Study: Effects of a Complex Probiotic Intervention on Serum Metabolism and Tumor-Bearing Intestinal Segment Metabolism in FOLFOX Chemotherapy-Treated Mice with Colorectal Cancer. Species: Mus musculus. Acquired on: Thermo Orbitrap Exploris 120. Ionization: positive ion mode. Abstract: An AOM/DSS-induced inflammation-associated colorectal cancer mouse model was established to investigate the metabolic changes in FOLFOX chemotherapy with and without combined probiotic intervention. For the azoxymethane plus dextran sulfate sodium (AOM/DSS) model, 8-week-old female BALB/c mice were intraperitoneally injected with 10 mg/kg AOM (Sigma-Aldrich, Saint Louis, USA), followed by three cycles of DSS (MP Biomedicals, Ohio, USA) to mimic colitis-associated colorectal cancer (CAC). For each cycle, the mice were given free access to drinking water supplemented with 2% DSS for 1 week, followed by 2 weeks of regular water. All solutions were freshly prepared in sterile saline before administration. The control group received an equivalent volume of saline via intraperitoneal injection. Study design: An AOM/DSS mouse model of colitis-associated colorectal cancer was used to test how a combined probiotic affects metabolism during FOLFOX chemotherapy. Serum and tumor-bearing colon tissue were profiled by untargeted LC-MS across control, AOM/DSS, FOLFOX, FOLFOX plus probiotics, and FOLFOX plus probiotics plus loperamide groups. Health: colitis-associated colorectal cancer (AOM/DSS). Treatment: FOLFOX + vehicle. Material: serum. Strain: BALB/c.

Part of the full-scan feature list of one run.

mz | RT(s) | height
300.035 | 67 | 1.3e5
284.222 | 67 | 1.1e5
424.342 | 67 | 8.3e4
90.521 | 67 | 8.1e4
335.222 | 68 | 5.5e5
267.059 | 68 | 5.4e5
162.066 | 68 | 3.5e5
220.108 | 68 | 3.2e5
165.066 | 68 | 2.0e5
337.142 | 68 | 1.7e5
89.035 | 68 | 1.3e5
302.088 | 68 | 1.3e5
482.124 | 68 | 1.3e5
379.223 | 68 | 1.1e5
799.578 | 68 | 1.1e5
508.341 | 68 | 1.0e5
838.685 | 68 | 9.0e4
777.591 | 68 | 2.8e6
363.217 | 68 | 1.8e6
112.050 | 68 | 7.9e5
89.962 | 68 | 4.4e5
96.922 | 68 | 2.8e5
317.211 | 68 | 2.6e5
90.073 | 68 | 2.0e5
339.134 | 68 | 1.8e5
733.621 | 68 | 1.4e5
114.893 | 68 | 1.3e5
596.343 | 68 | 1.2e5
498.325 | 68 | 1.2e5
132.066 | 68 | 1.1e5
86.399 | 68 | 1.0e5
257.113 | 69 | 2.2e6
245.077 | 69 | 1.7e6
203.081 | 69 | 3.7e5
366.081 | 69 | 3.1e5
169.061 | 69 | 2.6e5
150.076 | 69 | 2.2e5
80.948 | 69 | 1.8e5
351.216 | 69 | 1.7e5
305.977 | 69 | 1.4e5
821.655 | 69 | 1.4e5
343.263 | 69 | 1.4e5
333.206 | 69 | 1.3e5
842.718 | 69 | 1.2e5
730.003 | 70 | 6.6e5
741.099 | 70 | 6.2e5
218.139 | 70 | 5.5e5
739.101 | 70 | 5.5e5
358.980 | 70 | 5.2e5
716.025 | 70 | 4.9e5
739.988 | 70 | 3.3e5
658.511 | 70 | 2.1e5
262.103 | 70 | 1.8e5
288.005 | 70 | 1.8e5
724.013 | 70 | 1.4e5
326.217 | 70 | 1.2e5
733.997 | 70 | 1.4e6
735.994 | 70 | 1.1e6
737.990 | 70 | 6.8e5
718.022 | 70 | 5.6e5
299.089 | 70 | 4.0e5
290.002 | 70 | 2.3e5
156.984 | 70 | 2.3e5
563.524 | 70 | 2.1e5
91.966 | 70 | 1.9e5
564.522 | 70 | 1.4e5
79.230 | 71 | 1.7e6
79.008 | 71 | 1.4e6
79.452 | 71 | 1.3e6
977.085 | 71 | 3.0e5
362.974 | 71 | 2.3e5
291.038 | 71 | 2.0e5
364.552 | 71 | 2.0e5
654.073 | 71 | 1.7e5
421.549 | 71 | 1.7e5
883.539 | 71 | 1.7e5
882.547 | 71 | 1.5e5
725.528 | 71 | 1.4e5
605.062 | 72 | 1.0e6
397.045 | 72 | 3.4e5
713.003 | 72 | 2.3e5
562.524 | 72 | 2.2e5
728.005 | 72 | 2.1e5
885.536 | 72 | 2.0e5
686.201 | 72 | 1.9e5
561.527 | 72 | 1.7e5
877.564 | 72 | 1.6e5
471.557 | 72 | 1.5e5
813.615 | 72 | 1.5e5
552.060 | 72 | 2.6e6
553.059 | 72 | 2.5e6
499.057 | 72 | 2.2e6
554.057 | 72 | 2.2e6
874.074 | 72 | 1.8e6
501.054 | 72 | 1.8e6
497.060 | 72 | 1.8e6
551.062 | 72 | 1.6e6
550.063 | 72 | 1.2e6
289.041 | 72 | 1.2e6
607.059 | 72 | 1.1e6
1195.090 | 72 | 9.6e5
662.061 | 72 | 8.4e5
503.051 | 72 | 7.7e5
230.046 | 72 | 6.3e5
656.069 | 72 | 5.6e5
603.065 | 72 | 5.2e5
418.553 | 72 | 4.9e5
447.051 | 72 | 4.8e5
720.019 | 72 | 4.4e5
360.977 | 72 | 4.1e5
978.084 | 72 | 3.9e5
872.576 | 72 | 3.1e5
420.551 | 72 | 2.8e5
722.016 | 72 | 2.7e5
1189.097 | 72 | 2.5e5
551.561 | 72 | 2.1e5
199.970 | 72 | 2.1e5
711.570 | 72 | 2.0e5
714.998 | 72 | 2.0e5
78.564 | 72 | 1.7e5
167.091 | 72 | 1.7e5
197.973 | 72 | 1.7e5
871.577 | 72 | 1.6e5
180.037 | 72 | 1.5e5
247.092 | 73 | 3.4e6
448.051 | 73 | 2.8e6
115.050 | 73 | 2.8e6
181.037 | 73 | 2.7e6
721.055 | 73 | 2.4e6
391.053 | 73 | 2.0e6
873.075 | 73 | 1.7e6
79.008 | 73 | 1.6e6
821.070 | 73 | 1.6e6
79.452 | 73 | 1.5e6
442.060 | 73 | 1.5e6
344.041 | 73 | 1.5e6
732.000 | 73 | 1.2e6
660.063 | 73 | 1.1e6
658.067 | 73 | 1.1e6
79.674 | 73 | 8.4e5
78.786 | 73 | 8.3e5
232.043 | 73 | 8.0e5
981.078 | 73 | 6.2e5
825.064 | 73 | 6.1e5
495.062 | 73 | 5.9e5
229.082 | 73 | 5.5e5
979.082 | 73 | 5.3e5
743.096 | 73 | 5.1e5
1112.588 | 73 | 4.5e5
664.058 | 73 | 4.4e5
419.552 | 73 | 4.2e5
1035.079 | 73 | 4.0e5
88.063 | 73 | 3.8e5
211.071 | 73 | 3.7e5
874.574 | 73 | 3.4e5
399.162 | 73 | 3.3e5
549.065 | 73 | 3.3e5
873.572 | 73 | 3.2e5
1031.087 | 73 | 3.2e5
79.896 | 73 | 3.1e5
713.567 | 73 | 2.8e5
1110.589 | 73 | 2.7e5
553.559 | 73 | 2.4e5
714.982 | 73 | 2.4e5
368.078 | 73 | 2.3e5
611.054 | 73 | 2.2e5
392.051 | 73 | 2.1e5
346.038 | 73 | 1.9e5
666.055 | 73 | 1.8e5
343.041 | 73 | 1.8e5
178.040 | 73 | 1.6e5
207.072 | 73 | 1.5e5
600.469 | 73 | 1.4e5
132.455 | 73 | 1.3e5
556.442 | 73 | 1.3e5
79.230 | 74 | 1.9e6
393.050 | 74 | 1.8e6
875.072 | 74 | 1.7e6
872.076 | 74 | 1.6e6
817.076 | 74 | 1.1e6
871.078 | 74 | 1.1e6
395.048 | 74 | 1.0e6
823.067 | 74 | 9.8e5
389.056 | 74 | 9.2e5
339.047 | 74 | 7.0e5
1113.587 | 74 | 6.0e5
1186.103 | 74 | 5.2e5
337.050 | 74 | 4.4e5
345.003 | 74 | 4.0e5
269.074 | 74 | 3.9e5
869.080 | 74 | 3.2e5
745.093 | 74 | 3.1e5
1117.581 | 74 | 3.0e5
984.073 | 74 | 3.0e5
356.982 | 74 | 2.7e5
97.028 | 74 | 2.5e5
141.067 | 74 | 2.5e5
601.070 | 74 | 2.5e5
714.029 | 74 | 2.5e5
715.146 | 74 | 2.5e5
